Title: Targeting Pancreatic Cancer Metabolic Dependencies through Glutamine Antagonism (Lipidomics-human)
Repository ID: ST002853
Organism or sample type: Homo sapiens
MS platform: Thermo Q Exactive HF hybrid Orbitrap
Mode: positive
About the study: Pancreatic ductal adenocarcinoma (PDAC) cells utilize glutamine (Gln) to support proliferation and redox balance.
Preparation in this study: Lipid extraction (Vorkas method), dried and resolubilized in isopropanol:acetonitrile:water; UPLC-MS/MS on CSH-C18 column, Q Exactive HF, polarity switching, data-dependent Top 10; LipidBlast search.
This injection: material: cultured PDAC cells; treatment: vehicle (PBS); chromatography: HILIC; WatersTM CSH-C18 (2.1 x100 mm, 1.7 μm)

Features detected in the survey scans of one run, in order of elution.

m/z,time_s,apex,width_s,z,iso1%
158.1541,1302,2.3e4,166,-,-
171.1492,1304,1.4e5,326,-,-
121.4707,1304,2.7e4,7,-,-
77.7444,1304,2.3e4,10,-,-
170.9254,1305,9.0e4,526,-,-
211.9520,1306,4.2e4,554,-,-
123.0652,1306,2.9e4,36,-,-
138.9890,1311,2.3e4,10,-,-
77.7672,1311,2.1e4,19,-,-
188.9234,1315,3.5e4,101,-,-
98.0094,1315,3.3e4,36,-,-
77.7448,1316,2.1e4,12,-,-
77.7676,1316,2.1e4,18,-,-
121.4721,1319,2.5e4,29,-,-
97.9741,1322,3.3e4,15,-,-
121.5170,1324,2.6e4,14,-,-
77.7683,1328,2.3e4,26,-,-
212.0390,1330,3.1e4,33,-,-
123.0158,1330,2.9e4,33,-,-
138.9882,1330,2.7e4,33,-,-
98.0097,1333,3.0e4,10,-,-
123.0657,1333,2.6e4,21,-,-
121.4733,1333,2.5e4,10,-,-
212.1518,1333,2.4e4,8,-,-
121.5184,1333,2.0e4,14,-,-
121.5171,1334,2.6e4,10,-,-
77.7459,1334,2.2e4,10,-,-
139.0485,1334,2.0e4,11,-,-
121.5192,1341,2.6e4,11,-,-
77.7466,1341,2.2e4,10,-,-
77.7697,1343,2.2e4,4,-,-
198.0010,1345,2.4e4,138,-,-
77.7689,1347,2.2e4,8,-,-
121.4971,1347,2.0e4,36,-,-
98.0098,1351,2.2e4,11,-,-
212.1523,1351,2.1e4,11,-,-
77.7693,1352,2.2e4,25,-,-
77.7467,1354,2.0e4,12,-,-
121.5197,1355,2.4e4,12,-,-
98.0092,1358,3.3e4,46,-,-
